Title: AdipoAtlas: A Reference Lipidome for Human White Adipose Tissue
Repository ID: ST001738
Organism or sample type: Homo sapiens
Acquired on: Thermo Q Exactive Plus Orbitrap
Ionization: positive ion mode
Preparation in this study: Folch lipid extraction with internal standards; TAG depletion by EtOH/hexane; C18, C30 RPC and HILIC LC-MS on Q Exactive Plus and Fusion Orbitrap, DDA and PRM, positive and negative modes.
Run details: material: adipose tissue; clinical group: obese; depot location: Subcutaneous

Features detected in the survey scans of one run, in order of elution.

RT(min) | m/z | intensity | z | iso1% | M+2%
21.82 | 102.128 | 4.4e7 | - | - | -
21.82 | 158.027 | 1.9e7 | - | - | -
21.83 | 102.754 | 4.9e6 | - | - | -
21.83 | 874.830 | 2.9e6 | 1 | 69 | -
21.85 | 102.128 | 4.8e7 | - | - | -
21.87 | 102.754 | 5.5e6 | - | - | -
21.88 | 102.128 | 5.7e7 | - | - | -
21.88 | 102.866 | 3.4e6 | - | - | -
21.89 | 102.753 | 2.0e6 | - | - | -
21.90 | 929.756 | 4.4e6 | 1 | 68 | 24
21.91 | 158.027 | 2.0e7 | - | - | -
21.92 | 849.816 | 1.9e6 | - | - | -
21.94 | 950.817 | 2.0e7 | 1 | 65 | 23
21.95 | 158.027 | 1.8e7 | - | - | -
21.96 | 102.128 | 6.3e7 | - | - | -
21.96 | 912.800 | 2.4e6 | - | - | -
21.96 | 214.084 | 2.0e6 | - | - | -
21.96 | 215.089 | 2.0e6 | - | - | -
21.97 | 144.982 | 5.2e6 | - | - | -
21.99 | 158.027 | 1.9e7 | - | - | -
22.00 | 848.811 | 3.4e6 | - | - | -
22.00 | 875.832 | 2.3e6 | 1 | 35 | -
22.00 | 214.095 | 1.9e6 | - | - | -
22.02 | 848.813 | 3.1e6 | 1 | 63 | -
22.03 | 218.694 | 2.3e6 | - | - | -
22.04 | 810.754 | 5.4e6 | - | - | -
22.06 | 875.833 | 3.8e6 | - | - | -
22.07 | 218.694 | 3.1e6 | - | - | -
22.08 | 811.757 | 2.5e6 | - | - | -
22.09 | 100.087 | 2.6e6 | - | - | -
22.10 | 879.741 | 3.3e7 | 1 | 60 | 18
22.10 | 218.694 | 3.6e6 | 2 | 22 | -
22.11 | 895.714 | 7.0e6 | 1 | 71 | -
22.13 | 218.945 | 2.3e6 | - | - | -
22.14 | 601.519 | 3.6e6 | 1 | 48 | -
22.14 | 900.846 | 2.1e6 | - | - | -
22.15 | 141.000 | 5.8e6 | - | - | -
22.15 | 857.760 | 2.3e6 | - | - | -
22.15 | 874.843 | 3.2e6 | - | - | -
22.16 | 100.088 | 2.1e7 | - | - | -
22.16 | 878.798 | 1.1e7 | - | - | -
22.16 | 100.087 | 8.7e6 | - | - | -
22.17 | 100.198 | 5.2e6 | - | - | -
22.20 | 100.311 | 5.8e6 | - | - | -
22.21 | 875.846 | 1.9e6 | - | - | -
22.22 | 875.753 | 2.2e6 | - | - | -
22.22 | 100.087 | 3.4e7 | - | - | -
22.22 | 100.087 | 1.5e7 | - | - | -
22.24 | 100.199 | 2.1e7 | - | - | -
22.24 | 100.311 | 6.5e6 | - | - | -
22.25 | 100.088 | 3.6e7 | - | - | -
22.25 | 158.027 | 1.8e7 | - | - | -
22.26 | 102.128 | 2.8e7 | - | - | -
22.27 | 905.756 | 1.7e7 | 1 | 64 | 21
22.27 | 100.311 | 6.7e6 | - | - | -
22.28 | 900.763 | 2.4e6 | - | - | -
22.28 | 100.199 | 2.0e7 | - | - | -
22.29 | 874.749 | 2.7e6 | - | - | -
22.30 | 100.311 | 5.9e6 | - | - | -
22.32 | 100.088 | 2.9e7 | - | - | -
22.33 | 102.128 | 4.0e7 | - | - | -
22.33 | 100.199 | 1.7e7 | - | - | -
22.34 | 158.027 | 1.8e7 | - | - | -
22.34 | 141.000 | 5.3e6 | - | - | -
22.37 | 102.128 | 5.6e7 | - | - | -
22.38 | 875.834 | 2.6e6 | - | - | -
22.39 | 912.801 | 2.6e6 | - | - | -
22.41 | 141.000 | 6.0e6 | - | - | -
22.43 | 874.750 | 2.1e6 | 1 | 69 | -
22.43 | 215.089 | 2.1e6 | - | - | -
22.44 | 102.128 | 7.7e7 | - | - | -
22.44 | 158.027 | 2.0e7 | - | - | -
22.46 | 898.785 | 3.0e6 | 1 | 64 | -
22.47 | 952.823 | 2.0e6 | - | - | -
22.47 | 214.084 | 2.0e6 | - | - | -
22.48 | 214.084 | 1.9e6 | - | - | -
22.49 | 144.982 | 5.0e6 | - | - | -
22.49 | 938.817 | 2.3e6 | - | - | -
22.50 | 950.817 | 8.8e6 | 1 | 70 | -
22.52 | 100.076 | 4.0e6 | - | - | -
22.53 | 158.027 | 2.1e7 | - | - | -
22.58 | 141.000 | 7.5e6 | - | - | -
22.58 | 921.730 | 5.3e6 | 1 | 70 | -
22.59 | 158.027 | 2.1e7 | - | - | -
22.59 | 810.754 | 1.9e7 | 1 | 51 | 15
22.60 | 102.128 | 8.9e7 | - | - | -
22.60 | 214.085 | 1.9e6 | - | - | -
22.63 | 102.128 | 8.1e7 | - | - | -
22.64 | 841.725 | 4.4e6 | 1 | 55 | 17
22.64 | 100.311 | 2.8e6 | - | - | -
22.66 | 100.076 | 4.6e6 | 1 | 13 | -
22.66 | 839.780 | 4.1e6 | - | - | -
22.66 | 215.089 | 2.4e6 | - | - | -
22.67 | 146.980 | 3.0e6 | - | - | -
22.67 | 860.770 | 2.3e6 | - | - | -
22.69 | 102.978 | 3.8e6 | - | - | -
22.69 | 214.095 | 1.9e6 | - | - | -
22.72 | 102.128 | 8.3e7 | - | - | -
22.72 | 100.088 | 1.3e7 | - | - | -
22.73 | 102.128 | 8.3e7 | - | - | -
22.73 | 100.076 | 4.0e6 | - | - | -
22.73 | 869.748 | 2.0e6 | - | - | -
22.74 | 102.978 | 4.6e6 | - | - | -
22.75 | 926.817 | 9.7e7 | 1 | 66 | 21
22.75 | 103.090 | 2.9e6 | - | - | -
22.76 | 102.128 | 9.0e7 | 1 | 0 | -
22.76 | 141.000 | 6.6e6 | - | - | -
22.76 | 886.786 | 2.2e6 | - | - | -
22.77 | 158.027 | 2.2e7 | - | - | -
22.79 | 867.741 | 9.1e6 | 1 | 62 | -
22.79 | 102.978 | 4.2e6 | - | - | -
22.79 | 883.715 | 3.3e6 | - | - | -
22.79 | 214.085 | 1.9e6 | - | - | -
22.80 | 102.128 | 9.6e7 | - | - | -
22.80 | 215.089 | 2.1e6 | - | - | -
22.81 | 158.027 | 2.2e7 | - | - | -
22.81 | 100.088 | 8.7e6 | - | - | -
22.81 | 141.000 | 7.6e6 | - | - | -
22.82 | 888.801 | 1.1e8 | 1 | 61 | 19
22.82 | 103.956 | 2.0e6 | - | - | -
22.84 | 214.084 | 2.1e6 | - | - | -
22.86 | 102.128 | 9.8e7 | 1 | 8 | -
22.87 | 146.980 | 3.4e6 | - | - | -
22.87 | 215.089 | 1.9e6 | - | - | -
22.88 | 102.128 | 1.0e8 | 1 | 8 | -
22.90 | 102.128 | 1.1e8 | - | - | -
22.91 | 158.027 | 2.5e7 | - | - | -
22.92 | 144.982 | 7.2e6 | - | - | -
22.92 | 149.023 | 2.2e6 | - | - | -
22.93 | 215.089 | 2.5e6 | - | - | -
22.94 | 214.095 | 2.0e6 | - | - | -
22.95 | 103.132 | 7.8e6 | - | - | -
22.98 | 158.027 | 2.2e7 | - | - | -
22.98 | 146.980 | 3.6e6 | - | - | -
22.98 | 215.089 | 2.2e6 | - | - | -
23.02 | 149.023 | 2.5e6 | - | - | -
23.03 | 158.027 | 2.6e7 | 1 | 6 | 5
23.03 | 141.000 | 8.4e6 | - | - | -
23.05 | 146.980 | 4.0e6 | - | - | -
23.09 | 100.076 | 4.3e6 | - | - | -
23.11 | 215.089 | 2.4e6 | - | - | -
23.12 | 103.956 | 2.1e6 | - | - | -
23.13 | 158.027 | 2.4e7 | 1 | 7 | -
23.17 | 103.090 | 2.3e6 | - | - | -
23.17 | 214.085 | 2.1e6 | - | - | -
23.18 | 893.757 | 6.2e6 | 1 | 64 | 21
23.19 | 102.978 | 4.2e6 | - | - | -
23.20 | 159.011 | 2.1e6 | 1 | 8 | -
23.21 | 146.980 | 3.4e6 | - | - | -
23.21 | 100.088 | 2.6e6 | - | - | -
23.23 | 141.000 | 8.0e6 | - | - | -
23.23 | 214.084 | 2.3e6 | - | - | -
23.24 | 102.978 | 5.4e6 | - | - | -
23.24 | 100.076 | 4.6e6 | - | - | -
23.25 | 158.027 | 2.2e7 | - | - | -
23.25 | 931.772 | 1.2e7 | 1 | 69 | 23
23.25 | 947.746 | 5.1e6 | 1 | 63 | 26
23.25 | 825.773 | 3.7e6 | 1 | 31 | -
23.25 | 103.090 | 3.5e6 | - | - | -
23.26 | 914.817 | 1.4e7 | 1 | 66 | 21
23.27 | 909.731 | 2.5e6 | - | - | -
23.30 | 102.128 | 1.1e8 | - | - | -
23.30 | 102.978 | 4.4e6 | - | - | -
23.31 | 952.833 | 3.4e7 | 1 | 66 | 22
23.31 | 924.801 | 6.3e6 | 1 | 63 | -
23.32 | 950.817 | 8.2e6 | - | - | -
23.32 | 957.788 | 4.0e6 | - | - | -
23.34 | 100.076 | 4.3e6 | - | - | -
23.35 | 212.074 | 2.1e6 | - | - | -
23.36 | 951.820 | 5.4e6 | - | - | -
23.37 | 958.791 | 2.8e6 | - | - | -
23.37 | 973.762 | 2.2e6 | 1 | 61 | 24
23.39 | 215.089 | 2.5e6 | - | - | -
23.41 | 146.980 | 3.9e6 | - | - | -
23.43 | 100.076 | 4.0e6 | 1 | 12 | -
23.45 | 158.027 | 2.5e7 | 1 | 6 | -
23.45 | 141.000 | 7.5e6 | - | - | -
23.45 | 103.956 | 2.4e6 | - | - | -
23.47 | 146.980 | 4.1e6 | - | - | -
23.47 | 217.089 | 1.9e6 | - | - | -
23.48 | 100.076 | 3.9e6 | - | - | -
23.48 | 149.023 | 2.7e6 | - | - | -
23.48 | 214.085 | 2.2e6 | - | - | -
23.49 | 338.342 | 4.6e6 | - | - | -
23.49 | 226.952 | 2.6e6 | - | - | -
23.49 | 159.011 | 2.1e6 | - | - | -
23.49 | 214.085 | 1.9e6 | - | - | -
23.50 | 214.095 | 2.0e6 | 1 | 11 | -
23.51 | 158.027 | 2.5e7 | - | - | -
23.51 | 216.085 | 1.4e7 | - | - | -
23.51 | 100.076 | 4.0e6 | - | - | -
23.52 | 141.000 | 7.4e6 | - | - | -
23.53 | 199.189 | 2.0e6 | - | - | -
23.54 | 144.982 | 9.4e6 | 1 | 5 | -
23.56 | 845.700 | 2.5e6 | 1 | 52 | 16
23.56 | 829.725 | 5.5e6 | 1 | 54 | 17
23.56 | 871.714 | 5.0e6 | - | - | -
23.56 | 146.980 | 4.2e6 | - | - | -
23.58 | 102.128 | 1.0e8 | 1 | 0 | -
23.59 | 214.084 | 2.1e6 | - | - | -
23.61 | 827.780 | 3.7e7 | 1 | 44 | 15
23.61 | 872.718 | 2.9e6 | 1 | 30 | 15
23.62 | 855.741 | 1.5e7 | 1 | 61 | 19
23.63 | 850.820 | 3.1e6 | 1 | 40 | -
23.64 | 854.798 | 5.0e6 | - | - | -
23.65 | 551.503 | 4.9e6 | 1 | 41 | 10
23.66 | 219.198 | 2.1e6 | - | - | -
23.69 | 158.027 | 1.5e7 | - | - | -
23.69 | 219.198 | 3.3e6 | - | - | -
23.69 | 850.840 | 2.0e6 | 1 | 73 | 43
23.70 | 853.795 | 2.9e7 | - | - | -
23.70 | 850.828 | 4.7e6 | 1 | 62 | 18
23.73 | 158.027 | 1.4e7 | - | - | -
23.73 | 577.519 | 1.2e7 | 1 | 42 | 12
23.74 | 876.846 | 1.1e7 | 1 | 64 | 22
23.75 | 881.756 | 2.1e7 | 1 | 61 | 20
23.75 | 876.837 | 6.4e6 | 1 | 54 | 20
23.75 | 897.730 | 4.9e6 | - | - | -
23.75 | 876.858 | 3.8e6 | 1 | 63 | 61
23.75 | 100.311 | 1.1e7 | - | - | -
23.75 | 876.732 | 2.2e6 | - | - | -
23.76 | 874.786 | 2.1e6 | 1 | 77 | -
23.78 | 219.198 | 4.4e6 | 2 | 19 | -
23.78 | 219.449 | 2.6e6 | - | - | -
23.79 | 603.534 | 6.4e6 | - | - | -
23.79 | 100.422 | 4.6e6 | - | - | -
23.79 | 877.747 | 2.3e6 | - | - | -
23.81 | 100.311 | 2.2e7 | - | - | -
23.81 | 100.311 | 8.9e6 | - | - | -
23.81 | 102.128 | 1.4e7 | - | - | -
23.81 | 158.027 | 1.3e7 | - | - | -
23.81 | 902.861 | 3.1e6 | - | - | -
23.83 | 876.744 | 3.7e6 | - | - | -
23.86 | 100.312 | 3.4e7 | - | - | -
23.86 | 100.423 | 2.2e7 | - | - | -
23.86 | 100.422 | 8.2e6 | - | - | -
23.86 | 100.535 | 6.5e6 | - | - | -
23.86 | 902.877 | 2.2e6 | - | - | -
23.88 | 900.801 | 3.3e6 | 1 | 82 | -
23.88 | 100.423 | 2.1e7 | - | - | -
23.88 | 604.538 | 3.2e6 | - | - | -
23.89 | 102.128 | 1.5e7 | - | - | -
23.89 | 100.535 | 6.8e6 | 3 | 13 | -
23.90 | 100.312 | 3.4e7 | 3 | 20 | -
23.91 | 215.093 | 1.5e7 | - | - | -
23.92 | 877.769 | 2.2e6 | - | - | -
23.93 | 902.770 | 3.6e6 | - | - | -
23.93 | 100.758 | 3.1e6 | - | - | -
23.93 | 100.645 | 2.3e6 | - | - | -
23.94 | 927.820 | 1.0e7 | - | - | -
23.94 | 908.836 | 5.2e6 | 1 | 24 | -
23.96 | 158.027 | 1.5e7 | - | - | -
23.97 | 926.816 | 1.6e7 | - | - | -
23.99 | 141.000 | 5.8e6 | - | - | -
23.99 | 103.132 | 2.1e6 | - | - | -
24.00 | 910.781 | 2.7e6 | 1 | 59 | -
24.06 | 100.312 | 2.4e7 | - | - | -
24.06 | 100.422 | 6.2e6 | - | - | -
24.06 | 100.535 | 4.7e6 | - | - | -
24.07 | 102.128 | 3.8e7 | - | - | -
24.07 | 100.423 | 1.5e7 | - | - | -
24.07 | 952.832 | 9.0e6 | - | - | -
24.10 | 953.836 | 6.6e6 | 1 | 34 | -
24.10 | 215.089 | 2.3e6 | - | - | -
24.11 | 100.312 | 2.4e7 | - | - | -
24.12 | 102.128 | 5.4e7 | - | - | -
24.12 | 882.790 | 2.6e6 | - | - | -
24.13 | 141.000 | 6.3e6 | 1 | 9 | -
24.13 | 100.423 | 1.5e7 | - | - | -
24.13 | 100.076 | 3.9e6 | - | - | -
24.15 | 158.027 | 2.0e7 | - | - | -
24.18 | 103.132 | 4.9e6 | - | - | -
24.19 | 898.734 | 3.1e6 | - | - | -
24.22 | 141.000 | 6.6e6 | - | - | -
24.23 | 908.805 | 1.9e6 | - | - | -
24.24 | 103.202 | 4.3e6 | - | - | -
24.24 | 100.076 | 4.2e6 | - | - | -
24.25 | 102.128 | 7.0e7 | - | - | -
24.25 | 214.084 | 1.9e6 | - | - | -
24.26 | 100.423 | 1.3e7 | - | - | -
24.27 | 158.027 | 2.1e7 | 1 | 8 | -
24.27 | 103.132 | 4.0e6 | - | - | -
24.27 | 103.314 | 3.1e6 | - | - | -
24.28 | 929.836 | 6.9e7 | 1 | 34 | 8
24.28 | 141.000 | 6.9e6 | - | - | -
24.28 | 100.535 | 4.3e6 | - | - | -
24.30 | 102.128 | 6.7e7 | - | - | -
24.30 | 100.646 | 2.0e6 | - | - | -
24.31 | 928.832 | 1.1e8 | - | - | -
24.32 | 838.786 | 8.9e6 | 1 | 59 | -
24.32 | 933.788 | 3.9e6 | 1 | 61 | -
24.32 | 102.128 | 7.1e7 | - | - | -
24.32 | 100.534 | 5.1e6 | - | - | -
24.33 | 158.027 | 2.2e7 | - | - | -
24.33 | 902.863 | 3.0e6 | - | - | -
24.34 | 100.312 | 2.8e7 | - | - | -
24.36 | 866.808 | 8.9e6 | - | - | -
24.36 | 862.785 | 7.3e6 | 1 | 60 | -
24.36 | 902.779 | 2.0e6 | - | - | -
24.37 | 864.801 | 4.6e7 | - | - | -
24.37 | 903.773 | 2.0e6 | - | - | -
24.38 | 100.423 | 1.7e7 | - | - | -
24.38 | 216.085 | 1.3e7 | - | - | -
24.38 | 141.000 | 6.6e6 | - | - | -
24.38 | 214.084 | 1.9e6 | - | - | -
24.39 | 102.128 | 7.7e7 | - | - | -
24.39 | 903.867 | 1.9e6 | - | - | -
24.40 | 867.812 | 2.1e6 | - | - | -
24.41 | 865.805 | 2.8e7 | - | - | -
24.43 | 214.085 | 2.0e6 | - | - | -
24.44 | 888.802 | 2.9e6 | - | - | -
24.44 | 902.863 | 2.8e6 | - | - | -
24.46 | 102.128 | 8.9e7 | - | - | -
24.46 | 907.772 | 2.0e7 | 1 | 61 | 22
24.46 | 889.804 | 2.0e6 | - | - | -
24.47 | 891.820 | 3.5e7 | 1 | 32 | 8
24.47 | 923.746 | 7.5e6 | - | - | -
24.47 | 146.980 | 3.2e6 | - | - | -
24.48 | 215.089 | 2.3e6 | - | - | -
24.49 | 158.027 | 2.2e7 | - | - | -
24.50 | 100.312 | 1.9e7 | - | - | -
24.50 | 144.982 | 7.0e6 | - | - | -
24.51 | 159.011 | 2.4e6 | - | - | -
24.51 | 902.864 | 2.2e6 | - | - | -
24.52 | 832.775 | 2.8e6 | 1 | 59 | -
24.52 | 102.128 | 9.7e7 | - | - | -
24.52 | 158.027 | 2.3e7 | - | - | -
24.53 | 144.982 | 7.4e6 | - | - | -
24.53 | 924.750 | 5.2e6 | - | - | -
24.53 | 215.089 | 2.6e6 | - | - | -
24.54 | 214.084 | 1.9e6 | - | - | -
24.55 | 100.423 | 9.2e6 | - | - | -
24.56 | 102.128 | 9.7e7 | - | - | -
24.56 | 158.027 | 2.2e7 | - | - | -
24.57 | 858.791 | 5.6e6 | 1 | 58 | 24
24.57 | 103.956 | 2.2e6 | - | - | -
24.58 | 158.027 | 2.2e7 | - | - | -
24.58 | 103.132 | 7.5e6 | - | - | -
24.61 | 146.980 | 3.7e6 | - | - | -
24.62 | 149.023 | 2.1e6 | - | - | -
24.65 | 214.084 | 2.3e6 | - | - | -
24.68 | 158.027 | 2.4e7 | 1 | 8 | -
24.68 | 216.086 | 1.4e7 | - | - | -
24.68 | 141.000 | 7.6e6 | - | - | -
24.68 | 214.084 | 2.5e6 | - | - | -
24.70 | 146.980 | 4.4e6 | - | - | -
24.71 | 103.956 | 2.4e6 | - | - | -
24.72 | 100.076 | 4.4e6 | - | - | -
24.74 | 144.982 | 9.1e6 | - | - | -
24.76 | 226.952 | 2.2e6 | - | - | -
24.77 | 214.084 | 2.5e6 | - | - | -
24.78 | 215.089 | 2.3e6 | - | - | -
24.80 | 216.086 | 1.3e7 | - | - | -
24.80 | 149.023 | 2.5e6 | - | - | -
24.80 | 103.956 | 2.4e6 | - | - | -
24.81 | 158.027 | 2.4e7 | 1 | 7 | -
24.81 | 144.982 | 9.1e6 | - | - | -
24.83 | 146.980 | 4.1e6 | - | - | -
24.84 | 214.085 | 2.1e6 | - | - | -
24.84 | 158.027 | 2.4e7 | - | - | -
24.84 | 838.786 | 1.1e7 | 1 | 59 | 19
24.85 | 954.848 | 5.3e6 | - | - | -
24.85 | 885.731 | 2.8e6 | - | - | -
24.86 | 834.791 | 1.9e6 | 1 | 58 | 20
24.88 | 869.757 | 6.4e6 | 1 | 59 | -
24.89 | 867.811 | 2.8e6 | 1 | 18 | -
24.90 | 146.980 | 4.0e6 | - | - | -
24.90 | 103.956 | 2.8e6 | - | - | -
24.90 | 158.027 | 2.4e7 | - | - | -
24.90 | 141.000 | 7.9e6 | - | - | -
24.90 | 955.852 | 3.5e6 | - | - | -
24.90 | 215.089 | 2.2e6 | - | - | -
24.91 | 864.801 | 6.8e7 | 1 | 60 | 18
24.91 | 893.826 | 4.8e6 | 1 | 20 | -
24.92 | 159.011 | 2.1e6 | - | - | -
24.92 | 884.807 | 1.9e6 | - | - | -
24.95 | 917.836 | 1.5e7 | - | - | -
24.95 | 895.772 | 1.2e7 | - | - | -
24.95 | 897.779 | 2.5e6 | - | - | -
24.96 | 100.076 | 4.2e6 | - | - | -
24.96 | 850.786 | 3.7e6 | 1 | 58 | 16
24.98 | 910.822 | 2.2e6 | 1 | 62 | 25
24.99 | 916.833 | 2.3e7 | - | - | -
24.99 | 896.776 | 7.4e6 | - | - | -
24.99 | 918.839 | 4.9e6 | 1 | 28 | -
25.00 | 911.746 | 5.2e6 | 1 | 65 | -
25.03 | 214.084 | 2.5e6 | - | - | -
25.03 | 226.952 | 2.4e6 | - | - | -
25.05 | 146.980 | 4.4e6 | - | - | -
25.10 | 100.076 | 4.2e6 | - | - | -
25.13 | 103.956 | 2.7e6 | - | - | -
25.14 | 158.027 | 2.5e7 | - | - | -
25.14 | 141.000 | 8.0e6 | - | - | -
25.14 | 214.084 | 2.5e6 | - | - | -
25.15 | 146.980 | 5.0e6 | - | - | -
25.20 | 141.000 | 8.2e6 | - | - | -
25.21 | 214.085 | 2.1e6 | - | - | -
25.22 | 226.952 | 3.1e6 | - | - | -
25.23 | 103.956 | 2.8e6 | - | - | -
25.24 | 214.095 | 2.0e6 | - | - | -
